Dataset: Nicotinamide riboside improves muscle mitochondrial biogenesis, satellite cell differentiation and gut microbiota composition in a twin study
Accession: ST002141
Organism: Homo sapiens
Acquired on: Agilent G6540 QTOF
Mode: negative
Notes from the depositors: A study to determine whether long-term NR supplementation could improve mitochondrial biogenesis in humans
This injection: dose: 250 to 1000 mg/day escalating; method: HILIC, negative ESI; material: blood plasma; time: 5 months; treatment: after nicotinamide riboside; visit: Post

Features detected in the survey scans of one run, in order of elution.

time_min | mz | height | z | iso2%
7.27 | 469.002 | 8.7e2 | - | -
7.27 | 478.997 | 8.2e2 | - | -
7.27 | 486.992 | 8.1e2 | - | -
7.29 | 502.998 | 8.9e2 | - | -
7.29 | 376.985 | 8.6e2 | - | -
7.31 | 587.002 | 9.0e2 | - | -
7.31 | 346.996 | 8.4e2 | - | -
7.32 | 554.999 | 8.4e2 | - | -
7.32 | 570.996 | 8.0e2 | - | -
7.33 | 268.987 | 1.2e3 | - | -
7.33 | 537.000 | 8.6e2 | - | -
7.33 | 564.996 | 8.3e2 | - | -
7.33 | 454.994 | 8.0e2 | - | -
7.34 | 244.986 | 1.1e3 | - | -
7.34 | 455.000 | 9.8e2 | - | -
7.34 | 296.997 | 9.4e2 | - | -
7.35 | 374.992 | 1.1e3 | - | -
7.36 | 584.997 | 8.2e2 | - | -
7.37 | 423.004 | 8.8e2 | - | -
7.37 | 339.000 | 8.3e2 | - | -
7.37 | 460.995 | 8.0e2 | - | -
7.38 | 452.998 | 1.2e3 | - | -
7.38 | 507.000 | 8.7e2 | - | -
7.39 | 615.003 | 8.2e2 | - | -
7.39 | 538.999 | 7.9e2 | - | -
7.40 | 512.999 | 8.8e2 | - | -
7.41 | 368.991 | 1.0e3 | - | -
7.42 | 544.992 | 9.0e2 | - | -
7.42 | 388.995 | 9.0e2 | - | -
7.42 | 500.996 | 8.3e2 | - | -
7.43 | 420.993 | 9.4e2 | - | -
7.43 | 484.999 | 8.7e2 | - | -
7.45 | 450.995 | 9.6e2 | - | -
7.45 | 549.003 | 9.1e2 | - | -
7.45 | 688.994 | 8.4e2 | - | -
7.46 | 324.992 | 9.7e2 | - | -
7.46 | 458.993 | 9.7e2 | - | -
7.46 | 391.000 | 9.3e2 | - | -
7.46 | 590.991 | 9.2e2 | - | -
7.46 | 417.001 | 8.8e2 | - | -
7.46 | 626.999 | 8.2e2 | - | -
7.46 | 516.996 | 8.1e2 | - | -
7.46 | 288.993 | 8.0e2 | - | -
7.47 | 566.995 | 9.8e2 | - | -
7.47 | 226.995 | 9.3e2 | - | -
7.47 | 446.996 | 9.2e2 | - | -
7.47 | 334.994 | 8.3e2 | - | -
7.48 | 244.987 | 8.7e2 | - | -
7.50 | 482.996 | 8.2e2 | - | -
7.51 | 468.997 | 8.9e2 | - | -
7.51 | 597.001 | 8.7e2 | - | -
7.52 | 352.997 | 1.1e3 | - | -
7.52 | 356.995 | 1.1e3 | - | -
7.52 | 677.007 | 9.8e2 | - | -
7.52 | 300.993 | 9.6e2 | - | -
7.53 | 354.997 | 8.7e2 | - | -
7.54 | 246.962 | 8.6e2 | - | -
7.55 | 338.997 | 8.9e2 | - | -
7.56 | 250.996 | 8.4e2 | - | -
7.56 | 272.961 | 8.1e2 | - | -
7.57 | 162.839 | 1.2e3 | - | -
7.57 | 294.984 | 1.0e3 | - | -
7.57 | 134.866 | 8.5e2 | - | -
7.58 | 160.842 | 9.4e2 | - | -
7.59 | 218.988 | 1.0e3 | - | -
7.59 | 314.987 | 8.1e2 | - | -
7.60 | 376.990 | 1.0e3 | - | -
7.60 | 256.986 | 8.0e2 | - | -
7.61 | 259.001 | 9.0e2 | - | -
7.62 | 438.998 | 9.1e2 | - | -
7.62 | 487.000 | 8.4e2 | - | -
7.62 | 292.986 | 8.1e2 | - | -
7.62 | 418.996 | 8.1e2 | - | -
7.63 | 506.996 | 8.8e2 | - | -
7.63 | 426.987 | 8.7e2 | - | -
7.63 | 697.005 | 8.1e2 | - | -
7.64 | 482.993 | 8.1e2 | - | -
7.66 | 264.991 | 1.1e3 | - | -
7.66 | 368.986 | 9.3e2 | - | -
7.66 | 400.997 | 8.1e2 | - | -
7.67 | 338.990 | 8.9e2 | - | -
7.67 | 434.990 | 8.9e2 | - | -
7.68 | 490.999 | 1.1e3 | - | -
7.68 | 534.999 | 9.6e2 | - | -
7.71 | 390.993 | 9.7e2 | - | -
7.71 | 438.992 | 8.7e2 | - | -
7.71 | 484.994 | 8.1e2 | - | -
7.72 | 396.992 | 8.7e2 | - | -
7.72 | 699.006 | 8.1e2 | - | -
7.73 | 512.991 | 1.2e3 | - | -
7.73 | 550.990 | 8.8e2 | - | -
7.74 | 424.993 | 9.1e2 | - | -
7.74 | 579.004 | 9.1e2 | - | -
7.74 | 376.995 | 8.2e2 | - | -
7.75 | 410.993 | 8.6e2 | - | -
7.76 | 436.991 | 8.6e2 | - | -
7.76 | 180.989 | 8.3e2 | - | -
7.77 | 555.000 | 8.2e2 | - | -
7.78 | 370.994 | 9.4e2 | - | -
7.78 | 422.991 | 9.3e2 | - | -
7.78 | 344.996 | 9.0e2 | - | -
7.79 | 374.992 | 9.3e2 | - | -
7.79 | 474.997 | 8.3e2 | - | -
7.79 | 368.994 | 8.0e2 | - | -
7.80 | 356.998 | 8.6e2 | - | -
7.80 | 307.000 | 8.5e2 | - | -
7.80 | 512.997 | 8.5e2 | - | -
7.80 | 489.000 | 8.5e2 | - | -
7.80 | 540.993 | 8.1e2 | - | -
7.80 | 515.000 | 8.0e2 | - | -
7.81 | 455.000 | 8.6e2 | - | -
7.81 | 737.003 | 8.2e2 | - | -
7.81 | 252.992 | 8.0e2 | - | -
7.82 | 382.997 | 1.0e3 | - | -
7.82 | 418.992 | 8.7e2 | - | -
7.82 | 468.992 | 8.6e2 | - | -
7.82 | 564.996 | 8.6e2 | - | -
7.82 | 550.999 | 8.2e2 | - | -
7.82 | 452.997 | 8.2e2 | - | -
7.83 | 350.992 | 1.2e3 | - | -
7.83 | 661.002 | 8.4e2 | - | -
7.84 | 354.991 | 1.0e3 | - | -
7.84 | 296.996 | 8.8e2 | - | -
7.84 | 428.996 | 8.7e2 | - | -
7.84 | 520.993 | 8.0e2 | - | -
7.86 | 472.997 | 9.9e2 | - | -
7.86 | 432.995 | 9.0e2 | - | -
7.88 | 376.988 | 9.5e2 | - | -
7.88 | 504.998 | 8.4e2 | - | -
7.88 | 339.004 | 8.2e2 | - | -
7.89 | 370.992 | 8.5e2 | - | -
7.89 | 434.996 | 8.2e2 | - | -
7.90 | 476.987 | 8.3e2 | - | -
7.92 | 420.990 | 9.1e2 | - | -
7.92 | 442.997 | 8.3e2 | - | -
7.92 | 666.991 | 8.0e2 | - | -
7.93 | 336.859 | 1.3e3 | - | -
7.93 | 244.988 | 9.7e2 | - | -
7.94 | 473.002 | 1.0e3 | - | -
7.94 | 474.991 | 8.8e2 | - | -
7.94 | 318.990 | 8.7e2 | - | -
7.94 | 644.991 | 8.7e2 | - | -
7.95 | 448.997 | 9.6e2 | - | -
7.96 | 390.997 | 9.5e2 | - | -
7.96 | 441.000 | 9.2e2 | - | -
7.97 | 340.999 | 1.1e3 | - | -
7.97 | 480.996 | 8.3e2 | - | -
7.97 | 500.990 | 8.2e2 | - | -
7.98 | 516.995 | 1.2e3 | - | -
7.98 | 144.991 | 1.1e3 | - | -
7.98 | 294.986 | 9.7e2 | - | -
7.98 | 668.997 | 8.7e2 | - | -
7.98 | 436.997 | 8.5e2 | - | -
7.99 | 374.991 | 1.0e3 | - | -
7.99 | 506.991 | 9.6e2 | - | -
7.99 | 539.002 | 9.0e2 | - | -
7.99 | 226.994 | 8.2e2 | - | -
8.00 | 416.994 | 9.6e2 | - | -
8.00 | 466.999 | 8.6e2 | - | -
8.00 | 386.991 | 8.5e2 | - | -
8.00 | 549.004 | 8.1e2 | - | -
8.02 | 334.996 | 8.8e2 | - | -
8.02 | 522.995 | 8.0e2 | - | -
8.04 | 524.991 | 8.2e2 | - | -
8.05 | 436.988 | 1.1e3 | - | -
8.05 | 450.995 | 9.5e2 | - | -
8.05 | 637.002 | 9.0e2 | - | -
8.05 | 280.988 | 8.6e2 | - | -
8.05 | 494.992 | 8.4e2 | - | -
8.05 | 486.994 | 8.1e2 | - | -
8.05 | 574.995 | 7.9e2 | - | -
8.06 | 434.999 | 9.9e2 | - | -
8.06 | 318.984 | 9.6e2 | - | -
8.06 | 332.997 | 9.1e2 | - | -
8.06 | 386.996 | 8.5e2 | - | -
8.08 | 314.990 | 9.8e2 | - | -
8.12 | 134.865 | 1.1e3 | - | -
8.17 | 420.996 | 1.1e3 | - | -
8.17 | 440.993 | 8.5e2 | - | -
8.18 | 368.989 | 8.3e2 | - | -
8.20 | 264.993 | 1.3e3 | - | -
8.21 | 244.988 | 8.2e2 | - | -
8.21 | 400.996 | 8.0e2 | - | -
8.22 | 160.842 | 8.2e2 | - | -
8.22 | 613.007 | 8.2e2 | - | -
8.24 | 473.000 | 1.1e3 | - | -
8.24 | 386.992 | 1.1e3 | - | -
8.24 | 406.993 | 8.8e2 | - | -
8.24 | 554.993 | 8.1e2 | - | -
8.29 | 747.007 | 8.3e2 | - | -
8.29 | 440.994 | 8.3e2 | - | -
8.29 | 450.990 | 8.0e2 | - | -
8.32 | 581.004 | 1.0e3 | - | -
8.32 | 452.999 | 8.3e2 | - | -
8.33 | 306.998 | 8.8e2 | - | -
8.33 | 354.991 | 7.9e2 | - | -
8.36 | 244.987 | 8.7e2 | - | -
8.37 | 470.996 | 8.8e2 | - | -
8.37 | 259.001 | 8.2e2 | - | -
8.38 | 326.992 | 1.0e3 | - | -
8.39 | 356.995 | 1.0e3 | - | -
8.39 | 632.996 | 8.4e2 | - | -
8.40 | 569.002 | 8.6e2 | - | -
8.40 | 368.992 | 8.1e2 | - | -
8.41 | 400.998 | 8.9e2 | - | -
8.42 | 370.994 | 9.1e2 | - | -
8.42 | 490.993 | 8.4e2 | - | -
8.45 | 466.995 | 8.1e2 | - | -
8.46 | 561.004 | 8.4e2 | - | -
8.46 | 276.996 | 8.1e2 | - | -
8.46 | 332.997 | 8.1e2 | - | -
8.47 | 324.993 | 9.9e2 | - | -
8.47 | 434.992 | 8.9e2 | - | -
8.48 | 314.988 | 9.3e2 | - | -
8.48 | 450.994 | 7.9e2 | - | -
8.49 | 402.993 | 1.1e3 | - | -
8.49 | 372.996 | 8.7e2 | - | -
8.49 | 438.994 | 8.3e2 | - | -
8.49 | 472.999 | 8.2e2 | - | -
8.50 | 432.998 | 1.1e3 | - | -
8.50 | 456.999 | 8.3e2 | - | -
8.50 | 580.991 | 8.2e2 | - | -
8.51 | 490.997 | 8.5e2 | - | -
8.51 | 675.008 | 8.5e2 | - | -
8.51 | 338.998 | 8.4e2 | - | -
8.52 | 532.997 | 9.3e2 | - | -
8.52 | 426.997 | 8.5e2 | - | -
8.53 | 378.999 | 9.9e2 | - | -
8.53 | 412.997 | 8.6e2 | - | -
8.53 | 390.996 | 8.3e2 | - | -
8.54 | 318.985 | 8.7e2 | - | -
8.54 | 396.995 | 8.5e2 | - | -
8.54 | 659.002 | 8.4e2 | - | -
8.56 | 119.036 | 9.8e2 | - | -
8.56 | 488.992 | 8.0e2 | - | -
8.57 | 398.991 | 8.3e2 | - | -
8.57 | 454.997 | 8.2e2 | - | -
8.59 | 374.988 | 9.8e2 | - | -
8.59 | 256.986 | 8.1e2 | - | -
8.59 | 336.993 | 8.0e2 | - | -
8.60 | 376.989 | 9.9e2 | - | -
8.60 | 296.995 | 8.9e2 | - | -
8.60 | 436.999 | 7.9e2 | - | -
8.61 | 446.995 | 8.8e2 | - | -
8.62 | 471.000 | 8.0e2 | - | -
8.62 | 669.001 | 7.9e2 | - | -
8.65 | 452.996 | 8.6e2 | - | -
8.66 | 418.994 | 9.0e2 | - | -
8.66 | 314.992 | 8.7e2 | - | -
8.67 | 472.997 | 8.6e2 | - | -
8.68 | 417.001 | 9.1e2 | - | -
8.68 | 454.997 | 8.6e2 | - | -
8.68 | 394.990 | 8.4e2 | - | -
8.69 | 391.003 | 1.1e3 | - | -
8.69 | 565.003 | 9.3e2 | - | -
8.69 | 518.998 | 8.1e2 | - | -
8.69 | 583.000 | 8.0e2 | - | -
8.70 | 356.996 | 8.7e2 | - | -
8.70 | 678.993 | 8.1e2 | - | -
8.71 | 548.997 | 1.1e3 | - | -
8.72 | 244.986 | 1.0e3 | - | -
8.72 | 350.992 | 1.0e3 | - | -
8.72 | 378.998 | 8.4e2 | - | -
8.73 | 396.992 | 9.3e2 | - | -
8.73 | 473.003 | 8.9e2 | - | -
8.73 | 490.993 | 8.2e2 | - | -
8.74 | 602.994 | 8.0e2 | - | -
8.76 | 468.995 | 8.2e2 | - | -
8.77 | 423.002 | 8.9e2 | - | -
8.77 | 607.000 | 8.1e2 | - | -
8.78 | 456.996 | 9.6e2 | - | -
8.78 | 484.998 | 8.4e2 | - | -
8.79 | 244.989 | 1.0e3 | - | -
8.82 | 412.997 | 9.2e2 | - | -
8.83 | 374.986 | 1.1e3 | - | -
8.84 | 434.996 | 8.4e2 | - | -
8.85 | 605.000 | 8.4e2 | - | -
8.85 | 400.990 | 8.0e2 | - | -
8.86 | 406.997 | 8.1e2 | - | -
8.87 | 440.991 | 8.3e2 | - | -
8.88 | 342.988 | 8.3e2 | - | -
8.89 | 256.984 | 8.6e2 | - | -
8.89 | 368.995 | 8.6e2 | - | -
8.89 | 613.001 | 8.2e2 | - | -
8.90 | 415.002 | 8.9e2 | - | -
8.90 | 324.994 | 8.7e2 | - | -
8.90 | 294.988 | 8.2e2 | - | -
8.91 | 517.000 | 8.8e2 | - | -
8.92 | 336.991 | 9.4e2 | - | -
8.92 | 478.994 | 8.7e2 | - | -
8.93 | 340.997 | 8.1e2 | - | -
8.94 | 486.999 | 8.2e2 | - | -
8.95 | 356.994 | 1.1e3 | - | -
8.95 | 432.994 | 9.6e2 | - | -
8.95 | 400.999 | 9.1e2 | - | -
8.96 | 663.004 | 8.6e2 | - | -
8.97 | 435.000 | 9.5e2 | - | -
8.98 | 274.991 | 9.0e2 | - | -
8.98 | 591.002 | 8.6e2 | - | -
8.98 | 484.999 | 8.2e2 | - | -
8.99 | 408.993 | 1.0e3 | - | -
8.99 | 268.986 | 1.0e3 | - | -
8.99 | 439.000 | 8.1e2 | - | -
9.00 | 326.990 | 1.2e3 | - | -
9.00 | 256.988 | 8.0e2 | - | -
9.01 | 424.993 | 8.2e2 | - | -
9.02 | 307.000 | 9.0e2 | - | -
9.02 | 294.985 | 8.6e2 | - | -
9.05 | 391.002 | 1.1e3 | - | -
9.05 | 374.990 | 9.7e2 | - | -
9.07 | 356.994 | 1.0e3 | - | -
9.08 | 534.999 | 9.2e2 | - | -
9.08 | 338.992 | 8.8e2 | - | -
9.08 | 621.004 | 8.7e2 | - | -
9.10 | 390.995 | 8.6e2 | - | -
9.10 | 488.994 | 8.5e2 | - | -
9.10 | 324.992 | 8.4e2 | - | -
9.10 | 368.995 | 8.3e2 | - | -
9.11 | 418.994 | 1.1e3 | - | -
9.11 | 554.999 | 1.1e3 | - | -
9.11 | 492.995 | 8.5e2 | - | -
9.13 | 487.001 | 9.1e2 | - | -
9.13 | 502.999 | 8.2e2 | - | -
9.13 | 340.997 | 8.0e2 | - | -
9.14 | 350.990 | 9.3e2 | - | -
9.14 | 432.995 | 8.6e2 | - | -
9.14 | 567.005 | 8.2e2 | - | -
9.15 | 619.006 | 9.1e2 | - | -
9.16 | 440.997 | 1.0e3 | - | -
9.17 | 388.994 | 8.0e2 | - | -
9.17 | 594.998 | 7.9e2 | - | -
9.17 | 532.993 | 7.9e2 | - | -
9.18 | 314.990 | 1.1e3 | - | -
9.18 | 518.997 | 8.8e2 | - | -
9.18 | 264.995 | 8.6e2 | - | -
9.20 | 259.000 | 8.7e2 | - | -
9.21 | 534.995 | 8.7e2 | - | -
9.21 | 374.993 | 8.7e2 | - | -
9.22 | 472.999 | 9.7e2 | - | -
9.22 | 344.995 | 8.7e2 | - | -
9.22 | 256.985 | 8.1e2 | - | -
9.23 | 470.993 | 8.6e2 | - | -
9.23 | 779.008 | 8.0e2 | - | -
9.23 | 633.001 | 8.0e2 | - | -
9.24 | 186.103 | 8.6e2 | - | -
9.25 | 230.990 | 9.5e2 | - | -
9.25 | 450.995 | 9.1e2 | - | -
9.26 | 449.000 | 9.2e2 | - | -
9.26 | 226.995 | 9.2e2 | - | -
9.26 | 324.996 | 9.0e2 | - | -
9.26 | 499.002 | 8.6e2 | - | -
9.27 | 321.001 | 8.1e2 | - | -
9.28 | 350.997 | 8.1e2 | - | -
9.29 | 308.998 | 1.1e3 | - | -
9.29 | 472.995 | 8.7e2 | - | -
9.30 | 350.991 | 1.0e3 | - | -
9.30 | 438.995 | 9.4e2 | - | -
9.30 | 518.998 | 8.6e2 | - | -
9.30 | 434.997 | 8.3e2 | - | -
9.31 | 614.996 | 8.7e2 | - | -
9.33 | 400.991 | 9.6e2 | - | -
9.33 | 497.003 | 8.7e2 | - | -
9.33 | 292.993 | 8.6e2 | - | -
9.33 | 598.998 | 8.4e2 | - | -
9.33 | 338.989 | 8.0e2 | - | -
9.34 | 276.992 | 1.1e3 | - | -
9.34 | 587.003 | 7.9e2 | - | -
9.35 | 444.993 | 8.9e2 | - | -
9.35 | 396.995 | 8.8e2 | - | -
9.35 | 771.004 | 8.4e2 | - | -
9.35 | 699.006 | 8.1e2 | - | -
9.37 | 314.992 | 9.2e2 | - | -
9.38 | 613.004 | 8.6e2 | - | -
9.38 | 368.992 | 8.5e2 | - | -
9.38 | 581.004 | 8.0e2 | - | -
9.39 | 433.001 | 8.7e2 | - | -
9.39 | 454.992 | 7.9e2 | - | -
9.40 | 522.996 | 8.8e2 | - | -
9.40 | 322.994 | 8.5e2 | - | -
9.42 | 667.001 | 8.3e2 | - | -
9.43 | 356.991 | 8.7e2 | - | -
9.43 | 634.997 | 8.3e2 | - | -
9.43 | 422.996 | 8.1e2 | - | -
9.44 | 384.993 | 9.7e2 | - | -
9.45 | 226.995 | 9.5e2 | - | -
9.45 | 390.999 | 8.5e2 | - | -
9.45 | 468.995 | 8.2e2 | - | -
9.46 | 342.985 | 8.9e2 | - | -
9.48 | 505.000 | 9.1e2 | - | -
9.48 | 401.002 | 8.4e2 | - | -
9.48 | 218.990 | 8.1e2 | - | -
9.48 | 483.000 | 8.0e2 | - | -
9.49 | 296.997 | 9.3e2 | - | -
9.49 | 252.991 | 8.5e2 | - | -
9.50 | 436.996 | 8.1e2 | - | -
9.50 | 651.002 | 8.0e2 | - | -
9.52 | 484.994 | 8.7e2 | - | -
9.52 | 458.996 | 8.3e2 | - | -
9.53 | 309.000 | 7.9e2 | - | -
9.55 | 318.985 | 1.1e3 | - | -
